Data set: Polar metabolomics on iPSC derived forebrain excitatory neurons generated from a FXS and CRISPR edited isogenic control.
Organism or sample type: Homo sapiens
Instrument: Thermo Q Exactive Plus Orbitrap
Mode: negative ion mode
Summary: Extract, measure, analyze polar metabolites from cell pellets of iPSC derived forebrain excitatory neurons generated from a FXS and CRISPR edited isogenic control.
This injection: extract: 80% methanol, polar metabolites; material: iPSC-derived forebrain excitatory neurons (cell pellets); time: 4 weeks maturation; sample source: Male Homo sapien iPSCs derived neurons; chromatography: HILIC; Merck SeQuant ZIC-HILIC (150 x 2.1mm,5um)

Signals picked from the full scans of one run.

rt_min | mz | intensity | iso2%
7.49 | 215.032 | 6.2e5 | 34
7.49 | 148.051 | 6.1e5 | -
7.49 | 134.894 | 5.2e5 | -
7.49 | 136.051 | 4.9e5 | -
7.51 | 80.915 | 6.5e5 | -
7.51 | 78.918 | 5.4e5 | -
7.51 | 134.046 | 4.0e5 | -
7.51 | 155.910 | 3.4e5 | -
7.51 | 293.176 | 3.1e5 | -
7.53 | 208.934 | 1.9e6 | -
7.53 | 210.931 | 8.1e5 | -
7.53 | 330.919 | 4.6e5 | 40
7.53 | 157.907 | 2.5e5 | -
7.54 | 258.921 | 3.6e5 | -
7.56 | 312.909 | 4.9e5 | 44
7.58 | 198.954 | 4.1e5 | -
7.58 | 138.874 | 3.4e5 | -
7.58 | 136.876 | 3.1e5 | -
7.58 | 377.086 | 2.6e5 | -
7.61 | 80.964 | 8.4e5 | -
7.61 | 122.071 | 3.9e5 | -
7.63 | 292.104 | 3.7e5 | -
7.63 | 169.097 | 3.2e5 | -
7.66 | 128.034 | 6.0e5 | -
7.68 | 92.927 | 2.3e6 | -
7.70 | 146.866 | 8.8e5 | -
7.70 | 148.863 | 3.1e5 | -
7.73 | 96.968 | 2.6e6 | -
7.73 | 246.057 | 4.8e5 | -
7.73 | 96.921 | 3.4e5 | -
7.75 | 98.966 | 1.1e6 | -
7.75 | 116.070 | 5.8e5 | -
7.75 | 75.007 | 5.0e5 | -
7.75 | 117.018 | 2.7e5 | -
7.78 | 130.888 | 5.5e6 | 40
7.78 | 128.891 | 4.8e6 | -
7.78 | 94.924 | 1.7e6 | -
7.78 | 128.034 | 1.0e6 | -
7.78 | 144.869 | 9.4e5 | -
7.78 | 146.866 | 8.9e5 | -
7.78 | 134.882 | 3.6e5 | -
7.80 | 162.842 | 2.1e6 | -
7.80 | 166.834 | 9.2e5 | -
7.80 | 168.831 | 3.7e5 | -
7.83 | 164.839 | 2.2e6 | -
7.83 | 165.836 | 1.4e6 | -
7.83 | 163.839 | 1.3e6 | -
7.83 | 232.924 | 1.2e6 | -
7.83 | 126.935 | 1.0e6 | -
7.83 | 286.912 | 9.4e5 | -
7.83 | 285.046 | 7.3e5 | 2
7.83 | 211.973 | 4.9e5 | -
7.83 | 167.833 | 4.5e5 | -
7.83 | 288.909 | 4.2e5 | -
7.83 | 213.971 | 4.1e5 | -
7.83 | 172.957 | 3.6e5 | -
7.83 | 207.068 | 3.4e5 | -
7.83 | 308.099 | 4.8e5 | 2
7.85 | 217.048 | 9.5e6 | 35
7.85 | 181.071 | 1.7e6 | -
7.85 | 142.050 | 1.1e6 | -
7.85 | 89.023 | 6.6e5 | -
7.85 | 170.832 | 3.2e5 | -
7.85 | 132.867 | 2.9e5 | -
7.85 | 152.871 | 2.8e5 | -
7.85 | 293.176 | 3.2e5 | -
7.87 | 215.032 | 5.7e6 | 35
7.87 | 112.039 | 2.8e5 | -
7.90 | 108.019 | 3.2e5 | -
7.90 | 195.810 | 3.0e5 | -
7.90 | 149.046 | 2.5e5 | -
7.92 | 246.922 | 3.1e5 | -
7.95 | 176.009 | 6.3e5 | 40
7.97 | 116.071 | 1.1e6 | -
8.02 | 118.050 | 1.5e7 | 3
8.02 | 74.023 | 1.4e6 | -
8.02 | 72.008 | 2.5e5 | -
8.04 | 195.050 | 2.4e6 | -
8.07 | 298.115 | 1.5e6 | -
8.07 | 259.091 | 1.4e6 | 1
8.07 | 203.028 | 3.4e5 | -
8.07 | 120.056 | 2.8e5 | -
8.09 | 165.040 | 2.9e5 | -
8.14 | 130.050 | 1.0e6 | -
8.14 | 171.006 | 5.5e5 | -
8.16 | 166.053 | 4.7e5 | -
8.19 | 109.040 | 8.1e5 | -
8.19 | 89.023 | 6.0e5 | -
8.19 | 148.051 | 4.3e5 | -
8.21 | 88.039 | 1.7e6 | -
8.21 | 130.086 | 1.4e6 | -
8.23 | 154.061 | 1.2e6 | -
8.23 | 179.055 | 2.6e5 | -
8.26 | 124.006 | 8.2e5 | -
8.26 | 166.053 | 4.5e5 | -
8.28 | 89.023 | 5.8e5 | -
8.33 | 154.061 | 1.2e6 | -
8.33 | 165.018 | 1.0e6 | -
8.36 | 121.028 | 7.0e5 | -
8.36 | 131.035 | 4.1e5 | -
